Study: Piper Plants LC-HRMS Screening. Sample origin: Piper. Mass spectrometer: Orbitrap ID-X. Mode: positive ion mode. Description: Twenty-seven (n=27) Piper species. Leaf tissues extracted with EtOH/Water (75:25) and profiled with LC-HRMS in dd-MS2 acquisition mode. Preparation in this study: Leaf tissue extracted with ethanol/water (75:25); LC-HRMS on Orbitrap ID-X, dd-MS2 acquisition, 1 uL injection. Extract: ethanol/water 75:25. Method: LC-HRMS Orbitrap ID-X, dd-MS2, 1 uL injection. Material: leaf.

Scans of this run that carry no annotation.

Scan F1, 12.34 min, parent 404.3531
149.0609=100 151.0764=57 163.0766=56 177.0927=16 159.0822=13 145.0661=10 123.0448=8 137.0600=7 131.0494=6 177.0761=6 387.3257=5 72.9442=5

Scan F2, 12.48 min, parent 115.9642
58.0650=100 59.0728=64 76.9328=2 95.0489=2 59.9301=1

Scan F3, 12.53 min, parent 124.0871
124.0870=100 83.0603=22 80.0494=8 96.0443=6

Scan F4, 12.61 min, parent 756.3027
547.2349=100 184.0735=91 607.2557=66 575.2327=18 454.1768=12 589.2103=10 649.2272=10 534.2271=9 472.1868=8 726.2528=7 595.2573=6 529.2245=6 396.1710=6 500.1795=5

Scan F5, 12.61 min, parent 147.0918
64.9271=100 105.9537=13 147.0917=12 123.9642=6 79.0540=4 91.0541=1 82.9377=1

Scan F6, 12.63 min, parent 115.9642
58.0650=100 59.0728=59 76.9329=2 95.0489=2 59.9301=1 94.9435=1

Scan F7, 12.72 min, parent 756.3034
547.2350=100 607.2565=57 184.0737=18 575.2300=17 454.1775=12 534.2290=8 519.2379=7 412.1669=7 501.2287=6 472.1884=5 502.2010=5 529.2247=5 385.1791=5 474.2068=5

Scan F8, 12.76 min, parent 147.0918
64.9271=100 105.9537=12 147.0918=10 123.9643=6 79.0541=3 95.0489=1

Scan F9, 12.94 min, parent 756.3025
184.0734=100 607.2579=19 547.2366=18 649.2374=9 589.2117=8 591.2280=5 621.2344=5 86.0963=5 756.3021=4 594.2501=4 579.2356=4 534.2263=4 488.1787=4 500.1835=4

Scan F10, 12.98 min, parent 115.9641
58.0650=100 59.0728=61 76.9328=3 95.0490=2 59.9300=1 94.9434=1

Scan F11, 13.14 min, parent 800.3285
545.2155=100 606.2483=43 571.1981=28 430.1795=27 643.2231=26 458.2070=26 617.2396=26 445.2003=23 693.2556=21 591.2268=16 485.1957=14 569.1805=14 544.2112=13 566.2178=13

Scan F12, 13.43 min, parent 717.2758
585.2484=100 643.2539=53 586.2510=51 540.2087=43 527.1680=31 539.2050=27 658.2725=25 528.1724=25 630.2833=24 629.2368=23 557.2506=20 483.1780=16 671.2495=11 455.1776=8

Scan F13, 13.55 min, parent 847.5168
847.5238=100 569.2986=95 519.2972=62 351.2169=18 685.4586=5 243.0854=4 335.2608=3 574.0897=2 222.9198=2 95.0860=2 212.8774=2 184.1826=2 153.0910=2 137.0426=2

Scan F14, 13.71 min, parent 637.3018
577.2852=100 637.3068=75 547.2729=23 607.2935=17 476.2250=8 577.3727=7 420.9388=6 85.9830=5

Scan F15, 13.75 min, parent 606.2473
547.2330=100 473.1965=64 474.2044=16 533.2181=13 606.2472=13 546.2220=8 475.2127=7 441.1680=7 501.2269=5 505.2234=5 531.2028=5 563.2273=5 487.2122=4 454.1761=4

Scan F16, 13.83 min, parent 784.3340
184.0735=100 677.2625=32 617.2408=32 575.2664=18 516.2133=14 515.2063=14 645.2360=13 500.1823=12 649.2640=10 456.1938=10 784.3365=10 549.2503=9 458.2084=9 351.1349=9

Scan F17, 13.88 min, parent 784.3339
575.2649=100 184.0733=14 635.2855=13 603.2590=8 529.2229=6 547.2418=4 487.2118=4 515.2075=3 519.2374=3 412.1662=2 534.2250=2 386.1860=2 502.2022=2 501.2278=2

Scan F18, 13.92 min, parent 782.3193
184.0734=100 573.2499=17 185.0767=13 722.2955=8 253.1337=5 186.0780=5 86.0961=4 782.3202=4 601.2418=4 622.2460=3 382.1559=3 633.2791=3 694.2936=2 432.4678=2

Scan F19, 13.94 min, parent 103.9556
62.9289=100 60.0806=49 58.0650=43 60.9577=7

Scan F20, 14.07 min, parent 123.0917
123.0915=100 82.0649=30 81.0697=11 79.0540=8 67.0540=7 55.0541=5 80.0574=5 67.0415=5 56.9646=4 80.0491=3 58.9977=2 65.0384=2 53.0385=2 95.0489=2

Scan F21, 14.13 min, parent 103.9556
62.9289=100 60.0806=44 58.0650=41 56.0492=11

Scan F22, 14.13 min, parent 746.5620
89.0608=100 133.0878=47 87.0451=13 177.1149=5 131.0723=2 175.0983=1 195.0036=1

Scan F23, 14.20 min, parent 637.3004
577.2803=100 477.2283=76 476.2171=33 462.2048=12 637.2986=12 475.2114=10 536.2350=10 622.2751=9 562.2543=8 620.2928=6 577.1742=4 461.1978=3 162.8265=3 360.0195=3

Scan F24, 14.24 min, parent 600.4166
121.1011=100 157.1010=81 119.0855=80 93.0697=78 145.1011=78 221.1542=77 165.0913=77 107.0854=75 133.1012=71 222.1579=65 158.1050=59 105.0698=56 146.1047=55 166.0946=52

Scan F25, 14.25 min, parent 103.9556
62.9288=100 60.0806=47 58.0650=42

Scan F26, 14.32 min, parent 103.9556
62.9289=100 60.0807=48 58.0651=26 102.0214=5

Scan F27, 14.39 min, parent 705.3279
608.2738=100 535.2431=71 475.2209=38 184.0764=30 549.2590=15 548.2507=13 476.2300=11 503.2176=8 547.2433=7 593.2475=6 607.2633=5 185.0798=4 580.2742=4 186.0807=4

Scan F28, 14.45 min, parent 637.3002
577.2804=100 477.2280=69 608.2587=22 476.2175=20 448.1894=14 637.2959=10 548.2398=8 462.2042=7 622.2731=5 536.2393=5 475.2111=4 562.2531=4 549.2814=4 577.1754=3

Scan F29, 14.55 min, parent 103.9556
62.9289=100 60.0807=45 58.0651=36 63.0103=6

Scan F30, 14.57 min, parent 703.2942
89.0615=100 133.0889=38 520.4195=36 146.9848=22 89.0546=17 572.2745=15 184.0771=13 86.0978=10 95.0867=10 134.0916=10 87.0451=9 615.2513=8 183.0108=8 90.0640=7

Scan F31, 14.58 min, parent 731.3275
525.2948=100 583.3019=64 612.3044=30 565.2549=26 526.2987=25 424.2335=24 554.2922=22 552.2808=20 584.3100=19 457.2448=18 653.3088=18 607.2642=17 517.2651=16 713.3279=16

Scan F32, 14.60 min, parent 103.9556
62.9289=100 60.0807=49 58.0650=35 63.0103=5

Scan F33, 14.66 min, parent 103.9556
62.9289=100 60.0807=56 58.0651=41

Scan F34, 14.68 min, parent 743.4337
465.2173=100 519.3019=78 335.2633=10 247.1347=6 243.0878=6 97.0298=5 93.0710=5 95.0867=5 581.3912=4 85.0295=4 281.1804=4 185.0455=3 147.1186=3 465.1395=3

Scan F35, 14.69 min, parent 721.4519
93.0711=100 147.1192=85 281.1798=67 95.0868=62 171.1197=57 335.2635=56 91.0555=50 105.0713=46 107.0869=42 119.0872=38 161.1349=34 207.1413=34 145.1034=31 121.1029=31

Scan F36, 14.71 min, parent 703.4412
89.0608=100 133.0881=38 93.0712=18 81.0709=17 95.0869=17 90.0643=12 105.0711=11 109.1023=9 131.0870=9 134.0910=9 107.0868=8 335.2628=8 87.0447=8 91.0549=8

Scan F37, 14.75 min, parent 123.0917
123.0915=100 82.0649=32 81.0697=8 55.0542=6 79.0540=6 80.0574=6 67.0416=5 67.0541=4 80.0493=3 108.0681=2 108.0762=2 65.0385=2 95.0490=2 53.0386=1

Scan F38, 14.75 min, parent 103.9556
62.9289=100 60.0807=66 58.0650=42 71.8795=5

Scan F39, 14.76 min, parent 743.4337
465.2172=100 519.3019=99 247.1347=12 581.3922=6 243.0887=6 184.0759=6 335.2640=6 97.0297=5 95.0868=5 85.0296=4 281.1785=4 93.0706=4 465.1396=4 147.1179=3

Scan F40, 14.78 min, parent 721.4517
93.0711=100 147.1191=79 335.2633=73 171.1196=55 95.0867=51 91.0554=49 281.1797=42 105.0712=40 107.0869=32 161.1349=31 207.1413=29 119.0871=25 145.1035=25 121.1028=25

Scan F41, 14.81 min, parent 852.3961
637.3027=100 575.2662=64 577.2819=54 535.2350=45 636.2949=31 576.2744=21 475.2139=18 476.2216=10 313.2742=9 635.2881=8 255.1594=7 605.2775=6 477.2290=5 604.2703=5

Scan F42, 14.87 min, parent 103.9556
62.9293=100 60.0810=66 58.0654=41 88.1057=5

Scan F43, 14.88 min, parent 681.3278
605.2388=100 649.3011=38 620.2621=20 603.2589=16 634.2770=15 446.2434=15 621.2770=13 619.2554=10 432.2289=10 452.1972=9 424.1643=9 581.3126=9 438.1787=9 575.2595=7

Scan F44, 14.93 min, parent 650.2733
563.2657=100 517.2242=89 489.1931=58 591.2614=44 516.2159=34 434.2108=30 491.2080=30 573.2505=23 474.2063=19 488.2211=14 462.2419=13 490.2003=12 447.2179=11 473.1987=10

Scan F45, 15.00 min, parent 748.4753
277.1852=100 137.0619=57 249.1892=25 231.1788=22 313.2794=20 295.1956=16 589.4551=14 203.1828=13 320.2281=11 111.0457=10 351.2227=8 95.0868=6 221.1938=6 213.1670=5

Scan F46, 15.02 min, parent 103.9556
62.9289=100 60.0807=65 58.0650=36

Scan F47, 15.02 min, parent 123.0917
123.0923=100 82.0655=31 81.0702=7 79.0546=6 55.0545=6 67.0545=5 80.0579=5 67.0419=5 80.0498=3 108.0688=3 65.0388=2 53.0388=1 108.0766=1 95.0862=1

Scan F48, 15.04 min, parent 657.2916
470.1172=100 553.2803=67 525.2839=66 457.2373=44 526.2917=40 511.2703=39 510.2620=38 484.1313=30 526.1093=21 517.2584=19 538.2570=16 613.3035=16 450.2021=14 508.2600=14

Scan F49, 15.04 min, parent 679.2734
184.0748=100 575.2683=20 185.0782=20 501.2304=10 86.0966=6 635.2873=6 532.2556=6 560.2440=6 548.2697=5 603.2625=5 547.2697=5 504.2683=4 447.2182=4 126.9285=4

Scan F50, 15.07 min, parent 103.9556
62.9289=100 60.0806=72 58.0650=42

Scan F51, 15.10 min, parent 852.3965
637.3017=100 535.2339=56 577.2804=53 636.2936=41 575.2651=39 576.2725=24 475.2127=17 476.2212=11 604.2699=7 635.2849=7 605.2736=5 503.2117=5 477.2278=4 591.2619=4

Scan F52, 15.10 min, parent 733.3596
535.2435=100 636.3046=51 576.2828=41 475.2209=40 476.2289=17 575.2748=13 604.2780=11 621.2809=7 577.2914=7 503.2192=7 455.1917=6 549.2605=5 474.2117=4 561.2583=3

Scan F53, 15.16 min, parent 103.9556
62.9289=100 60.0807=68 58.0650=38 56.0495=7

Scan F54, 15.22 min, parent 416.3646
151.0748=100 152.0788=99 153.0816=32 192.1102=29 150.0676=28 191.1068=16 193.1130=13 165.0871=5 164.0818=4 154.0881=3 122.0724=2 178.0942=2 135.0802=2 81.0697=2

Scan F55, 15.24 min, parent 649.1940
489.1578=100 589.1739=79 516.1423=18 532.1756=13 517.1516=9 487.1057=8 620.1542=5 561.1778=4 488.1138=4 501.1216=3 515.1387=3 548.1689=2 529.1506=2 533.1761=2

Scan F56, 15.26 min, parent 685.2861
512.2781=100 539.2656=27 554.2883=26 581.2754=23 553.2789=22 511.2689=22 510.2636=22 538.2583=11 411.2180=10 526.2914=9 525.2819=7 521.2573=7 613.3033=7 494.2677=5

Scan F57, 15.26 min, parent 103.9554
62.9293=100 60.0810=71 58.0654=42 56.0497=5

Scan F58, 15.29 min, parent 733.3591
535.2439=100 636.3055=55 576.2834=42 475.2212=34 476.2295=15 604.2776=12 575.2755=10 577.2919=6 621.2826=6 455.1924=6 503.2191=5 549.2648=5 184.0766=5 89.0610=4

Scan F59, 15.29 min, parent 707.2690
575.2730=100 603.2684=62 635.2956=38 561.2552=28 559.2770=25 560.2532=24 576.2805=22 587.2714=22 588.2451=20 533.2650=20 532.2599=20 534.2296=12 604.2721=12 501.2329=11

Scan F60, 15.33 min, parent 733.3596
535.2473=100 636.3098=53 576.2875=43 475.2247=38 575.2800=18 476.2323=17 604.2834=12 503.2234=8 184.0774=6 621.2864=6 549.2632=6 577.2936=5 453.2209=5 474.2147=4

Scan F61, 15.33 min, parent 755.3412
658.2755=100 184.0731=52 557.2169=16 185.0763=8 262.2526=7 263.2547=4 704.2918=3 86.0959=3 375.0609=3 316.9780=3 188.1487=3 121.1011=3 167.8836=2 124.9991=2

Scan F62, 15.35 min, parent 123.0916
123.0915=100 82.0649=32 81.0697=14 79.0540=9 55.0541=8 80.0574=6 67.0540=6 67.0415=5 80.0492=4 108.0680=3 65.0385=2 53.0385=2 108.0762=2 95.0854=2

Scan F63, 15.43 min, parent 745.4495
465.2172=100 521.3171=58 247.1345=7 243.0882=6 337.2798=6 95.0868=5 195.0058=4 281.1792=4 583.4059=4 93.0710=4 171.1195=3 465.1405=3 97.0296=3 85.0292=3

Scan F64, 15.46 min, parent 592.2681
533.2592=100 459.2218=81 592.2715=29 460.2294=24 519.2458=13 532.2496=10 491.2468=10 461.2367=8 492.2555=7 577.2493=6 505.2323=5 517.2275=5 504.2512=4 488.2534=4

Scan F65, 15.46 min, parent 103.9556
62.9289=100 60.0806=82 58.0650=40 56.0497=6

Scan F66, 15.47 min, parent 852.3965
637.3033=100 577.2819=90 575.2658=66 535.2351=63 576.2748=48 636.2951=38 184.0736=24 476.2206=20 475.2131=19 619.2910=15 635.2874=13 604.2687=9 660.4440=8 668.9464=7

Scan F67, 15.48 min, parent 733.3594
535.2435=100 636.3049=49 576.2830=48 475.2210=42 575.2750=25 476.2292=23 604.2783=12 503.2176=9 577.2904=8 621.2818=8 455.1919=6 447.2257=5 549.2626=5 184.0768=4

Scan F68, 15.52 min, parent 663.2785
495.2655=100 439.2036=43 518.2286=30 519.2381=21 573.2479=19 459.2149=19 551.3309=13 587.2635=9 541.2214=9 383.1414=8 423.2184=7 446.2088=6 341.1465=6 485.2282=6

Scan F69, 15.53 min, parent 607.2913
607.2922=100 533.2553=70 535.2708=35 461.2353=6 447.2175=5 460.2245=5 476.5002=3 459.2199=3 473.2243=3 124.9559=2 472.8561=2

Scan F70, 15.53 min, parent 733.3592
535.2434=100 576.2823=54 636.3047=49 475.2215=36 476.2296=27 575.2755=20 184.0769=10 604.2834=9 89.0608=7 621.2809=7 577.2876=7 455.1913=7 534.2379=5 503.2180=5

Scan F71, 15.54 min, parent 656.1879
596.1678=100 496.1518=57 568.2530=43 523.1343=32 567.2510=14 524.1427=8 539.1705=8 522.1306=6 566.2473=6 89.0592=5 596.2778=4 506.2536=4 504.2495=3 133.0854=3

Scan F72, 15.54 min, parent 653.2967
566.2527=100 594.1740=14 565.2493=13 504.2521=10 522.2629=6 494.1566=6 521.1407=4 608.2637=3 548.2424=3 503.2470=2 580.2680=2 537.1736=1 521.2566=1 480.2512=1

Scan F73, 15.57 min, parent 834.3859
575.2650=100 603.2587=24 635.2874=21 535.2329=19 595.2532=14 702.3260=13 670.2991=13 622.2773=11 563.2313=10 184.0730=10 642.3041=8 211.0870=8 651.4614=6 105.0695=6

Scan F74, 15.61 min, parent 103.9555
60.0806=100 62.9289=96 58.0650=43 89.0443=5

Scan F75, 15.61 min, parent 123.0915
123.0915=100 82.0649=32 67.0415=5 80.0573=5 55.0541=5 79.0540=5 81.0697=5 108.0681=3 67.0540=3 80.0492=3 65.0384=2 108.0762=1 53.0386=1 95.0490=1

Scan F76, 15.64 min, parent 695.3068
608.2990=100 507.2395=57 589.2446=30 635.2849=30 579.2655=29 593.2750=22 607.2871=19 606.2492=18 535.2704=13 462.2412=12 517.2218=11 561.2473=10 516.2155=9 515.2091=9

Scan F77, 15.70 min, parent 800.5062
277.1799=100 137.0594=40 249.1848=22 231.1744=21 295.1907=14 613.4462=11 203.1790=10 320.2220=10 111.0437=6 135.1164=4 337.2739=4 213.1639=4 147.1167=4 179.1065=4

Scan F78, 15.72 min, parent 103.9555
62.9293=100 60.0810=82 58.0654=33 56.0496=10

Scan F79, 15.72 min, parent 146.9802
64.9271=100 105.9537=13 123.9642=6 79.0541=4 132.0682=1 106.0650=1

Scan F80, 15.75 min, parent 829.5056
520.2968=100 784.4686=91 519.2936=69 744.4374=53 704.4080=36 521.2991=21 506.2438=18 465.2095=17 812.4947=15 551.2823=14 522.3010=13 702.4285=13 243.0850=12 505.2415=12

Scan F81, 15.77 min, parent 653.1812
594.1696=100 494.1542=64 521.1366=42 522.1396=11 520.1367=8 537.1759=7 262.7436=6 205.0599=5

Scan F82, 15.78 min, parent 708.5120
495.2748=100 551.3386=37 184.0766=32 439.2117=30 607.4024=7 495.1891=4 383.1475=4 708.5077=2 327.0843=2 311.3751=2 242.0419=1 197.1894=1 86.0975=1 307.9276=1

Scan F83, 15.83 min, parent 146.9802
64.9271=100 105.9537=13 123.9643=6 79.0541=4 132.0683=1 106.0650=1 95.0490=1

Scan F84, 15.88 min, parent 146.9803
64.9271=100 105.9536=13 123.9643=7 79.0540=4 132.0682=1 95.0490=1 106.0650=1

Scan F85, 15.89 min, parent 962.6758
291.1956=100 313.2737=88 337.2733=32 603.4618=14 223.1326=11 365.2317=11 273.1850=11 575.5034=9 109.1006=8 123.1162=5 263.2368=4 257.2470=4 121.1007=4 97.1006=4

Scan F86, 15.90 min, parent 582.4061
282.2803=100 299.3069=31 281.2964=28 167.1068=5 121.1011=5 145.1015=5 273.1856=4 119.0853=3 157.1013=3 233.1552=3 133.1011=3 107.0854=3 95.0855=3 143.0856=3

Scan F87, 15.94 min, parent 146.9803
64.9275=100 105.9544=13 123.9652=6 79.0546=4 132.0691=1 106.0658=1 95.0497=1

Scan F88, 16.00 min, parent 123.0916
123.0923=100 82.0655=32 67.0419=6 55.0545=6 79.0545=4 80.0579=4 81.0702=4 67.0545=4 80.0498=3 108.0688=3 65.0388=2 108.0771=2 53.0389=2 54.0421=1

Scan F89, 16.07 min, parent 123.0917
123.0915=100 82.0649=32 80.0574=5 67.0415=5 55.0541=5 79.0540=5 81.0697=3 80.0492=3 108.0681=3 67.0541=2 65.0384=2 108.0762=2 53.0386=1 54.0419=1

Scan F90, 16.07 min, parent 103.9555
62.9289=100 60.0806=83 58.0650=25 56.0495=11

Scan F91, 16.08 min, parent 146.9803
64.9271=100 105.9537=13 123.9643=6 79.0541=3 132.0683=1 106.0650=1 95.0490=1
